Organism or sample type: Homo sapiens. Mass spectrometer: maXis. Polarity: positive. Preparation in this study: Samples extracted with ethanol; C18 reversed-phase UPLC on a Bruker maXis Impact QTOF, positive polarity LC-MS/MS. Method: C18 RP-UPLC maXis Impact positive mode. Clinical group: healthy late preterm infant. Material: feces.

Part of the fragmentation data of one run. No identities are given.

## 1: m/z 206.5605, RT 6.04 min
big peaks (above 50% of base peak): [105.035, 197.015]
mid-size peaks (10-50%): [77.040, 95.051, 106.038, 117.002, 150.985, 160.995, 179.004]
small peaks (below 10%): [147.986, 168.994, 198.020]

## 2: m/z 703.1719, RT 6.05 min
big peaks (above 50% of base peak): [407.063]
mid-size peaks (10-50%): [389.052, 408.066, 409.061]
small peaks (below 10%): [149.061, 215.026, 267.058, 285.069, 371.084, 390.056, 391.049, 410.062]

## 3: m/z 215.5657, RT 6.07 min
big peaks (above 50% of base peak): [105.035, 197.014]
mid-size peaks (10-50%): [77.040, 95.051, 117.002, 160.992, 179.004]

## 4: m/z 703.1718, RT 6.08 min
big peaks (above 50% of base peak): [407.062]
mid-size peaks (10-50%): [389.053, 408.066, 409.059]
small peaks (below 10%): [149.063, 267.059, 285.069, 365.143, 391.049, 425.065]

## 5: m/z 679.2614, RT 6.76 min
big peaks (above 50% of base peak): [365.141]
mid-size peaks (10-50%): [337.110, 338.112, 366.145]
small peaks (below 10%): [355.221]

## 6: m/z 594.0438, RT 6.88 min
big peaks (above 50% of base peak): [121.067, 133.088, 247.209, 407.212, 451.236]
mid-size peaks (10-50%): [80.058, 87.047, 89.061, 144.077, 147.083, 165.094, 166.096, 177.117, 188.104, 217.136, 291.238, 337.216, 364.188, 452.240, 463.265, 475.240, 495.267, 551.666]

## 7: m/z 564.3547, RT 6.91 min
big peaks (above 50% of base peak): [89.061, 133.088, 177.115, 247.209, 291.235, 407.210, 561.408]
mid-size peaks (10-50%): [102.070, 121.064, 131.069, 142.942, 144.081, 147.084, 149.060, 165.092, 166.092, 188.109, 196.089, 363.182, 451.237, 495.267, 562.413]

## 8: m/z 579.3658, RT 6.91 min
big peaks (above 50% of base peak): [89.062, 133.088, 177.116, 495.263]
mid-size peaks (10-50%): [87.043, 121.069, 144.079, 147.081, 155.100, 166.093, 188.106, 218.127, 221.144, 232.138, 247.209, 248.213, 277.100, 291.237, 407.214, 441.176, 451.242, 452.243]

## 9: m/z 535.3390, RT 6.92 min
big peaks (above 50% of base peak): [89.061, 121.066, 133.086, 177.115, 247.210, 277.097, 407.206, 451.241]
mid-size peaks (10-50%): [105.035, 144.080, 166.094, 221.140, 240.116, 337.115, 337.207, 363.182, 525.310, 533.292]

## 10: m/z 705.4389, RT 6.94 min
big peaks (above 50% of base peak): [705.434]
mid-size peaks (10-50%): [133.088]
small peaks (below 10%): [87.047, 89.062, 102.069, 121.066, 124.084, 134.090, 144.079, 147.084, 155.101, 165.092, 166.092, 177.116, 188.105, 210.118, 232.134, 247.207, 291.238, 292.242, 365.141, 407.065, 407.212, 451.239, 495.262, 702.424, 702.935, 703.427]

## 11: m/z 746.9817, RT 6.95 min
big peaks (above 50% of base peak): [89.060, 133.088, 177.116, 247.208, 291.235]
mid-size peaks (10-50%): [121.067, 124.082, 144.080, 147.083, 149.099, 165.094, 166.092, 175.099, 188.107, 221.144, 232.136, 363.184, 407.213, 451.237, 495.266]
small peaks (below 10%): [102.069, 131.071, 146.095, 178.116, 210.124, 254.149, 276.160, 683.434]

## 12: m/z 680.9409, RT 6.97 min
big peaks (above 50% of base peak): [365.142]
mid-size peaks (10-50%): [89.061, 133.088, 177.115, 291.237, 337.109, 366.146]
small peaks (below 10%): [85.101, 124.082, 144.080, 147.083, 166.093, 188.108, 232.136, 247.208, 292.238, 338.112, 407.209, 451.234, 495.259]

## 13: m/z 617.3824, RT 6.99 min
big peaks (above 50% of base peak): [617.379]
mid-size peaks (10-50%): [540.013, 614.371]
small peaks (below 10%): [89.061, 121.066, 133.088, 144.080, 147.084, 165.095, 166.092, 177.115, 188.105, 247.211, 291.238, 331.957, 337.110, 341.313, 351.961, 393.974, 413.978, 415.978, 451.235, 455.992, 476.001, 477.997, 495.260, 558.022, 614.873]

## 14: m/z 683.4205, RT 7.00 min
big peaks (above 50% of base peak): [683.420]
mid-size peaks (10-50%): [337.110, 338.112, 365.142, 366.145]
small peaks (below 10%): [89.062, 121.067, 124.083, 133.088, 144.076, 147.082, 165.092, 166.096, 175.099, 177.114, 188.106, 210.121, 247.207, 291.234, 367.145, 451.238, 639.289, 640.306, 680.416, 680.914, 681.427]

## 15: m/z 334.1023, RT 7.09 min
big peaks (above 50% of base peak): [149.062]
mid-size peaks (10-50%): [105.035, 150.066, 215.026]
small peaks (below 10%): [131.003, 197.018, 285.066]

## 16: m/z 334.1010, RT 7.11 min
big peaks (above 50% of base peak): [149.062]
mid-size peaks (10-50%): [105.034, 215.026]
small peaks (below 10%): [150.065, 160.991, 179.006, 197.016, 285.068]

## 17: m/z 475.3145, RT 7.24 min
big peaks (above 50% of base peak): [473.351]
mid-size peaks (10-50%): [472.307, 472.808, 475.312]
small peaks (below 10%): [89.062, 133.087, 149.015, 339.226, 357.233]

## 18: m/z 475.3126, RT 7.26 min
big peaks (above 50% of base peak): [473.351]
mid-size peaks (10-50%): [475.313]
small peaks (below 10%): [133.088, 472.306]

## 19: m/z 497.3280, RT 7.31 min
big peaks (above 50% of base peak): [497.327]
mid-size peaks (10-50%): [494.318]
small peaks (below 10%): [89.063, 133.089, 177.113, 215.026, 311.200, 329.203, 443.341, 494.818]

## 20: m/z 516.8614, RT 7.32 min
big peaks (above 50% of base peak): [89.060, 133.089, 177.116, 200.096, 267.065, 289.167, 342.313]

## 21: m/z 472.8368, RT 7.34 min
big peaks (above 50% of base peak): [133.089, 337.109]
mid-size peaks (10-50%): [89.060, 177.113]

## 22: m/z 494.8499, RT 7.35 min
big peaks (above 50% of base peak): [89.061, 133.084]
mid-size peaks (10-50%): [311.195]

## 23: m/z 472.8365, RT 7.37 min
big peaks (above 50% of base peak): [105.037, 285.066, 337.108]

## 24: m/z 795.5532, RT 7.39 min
big peaks (above 50% of base peak): [795.554]
small peaks (below 10%): [792.608]

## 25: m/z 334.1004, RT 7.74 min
big peaks (above 50% of base peak): [149.061]
mid-size peaks (10-50%): [105.035]
small peaks (below 10%): [106.041, 150.066, 151.066, 179.001, 197.020, 215.027]

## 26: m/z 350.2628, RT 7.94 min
big peaks (above 50% of base peak): [331.220]
mid-size peaks (10-50%): [112.029, 131.004, 149.013, 167.025, 223.051, 295.199, 313.210, 332.225]
small peaks (below 10%): [93.023, 95.086, 99.022, 105.035, 109.103, 121.034, 149.061, 231.145, 240.154, 283.029, 296.201, 313.278, 314.211, 333.221]

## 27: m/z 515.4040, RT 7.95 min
big peaks (above 50% of base peak): [350.263]
mid-size peaks (10-50%): [112.030, 149.015, 167.025, 223.052, 231.147, 240.153, 313.209, 331.220, 350.766, 387.246, 405.257]
small peaks (below 10%): [95.087, 105.036, 121.036, 131.006, 212.136, 239.239, 283.031, 295.196, 313.277, 314.212, 332.224, 351.267, 359.770, 370.775, 388.250, 406.259]

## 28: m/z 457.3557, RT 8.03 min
big peaks (above 50% of base peak): [457.355]
mid-size peaks (10-50%): [331.224]
small peaks (below 10%): [149.063, 313.205, 455.364]

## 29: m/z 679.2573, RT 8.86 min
big peaks (above 50% of base peak): [365.139]
mid-size peaks (10-50%): [337.108, 338.113, 366.143]
small peaks (below 10%): [367.145]

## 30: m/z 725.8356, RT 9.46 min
big peaks (above 50% of base peak): [725.839]
mid-size peaks (10-50%): [337.110]
small peaks (below 10%): [117.092, 380.748, 409.271, 438.295, 438.789, 447.283, 467.816, 496.336, 563.379, 564.375, 621.428, 679.459]
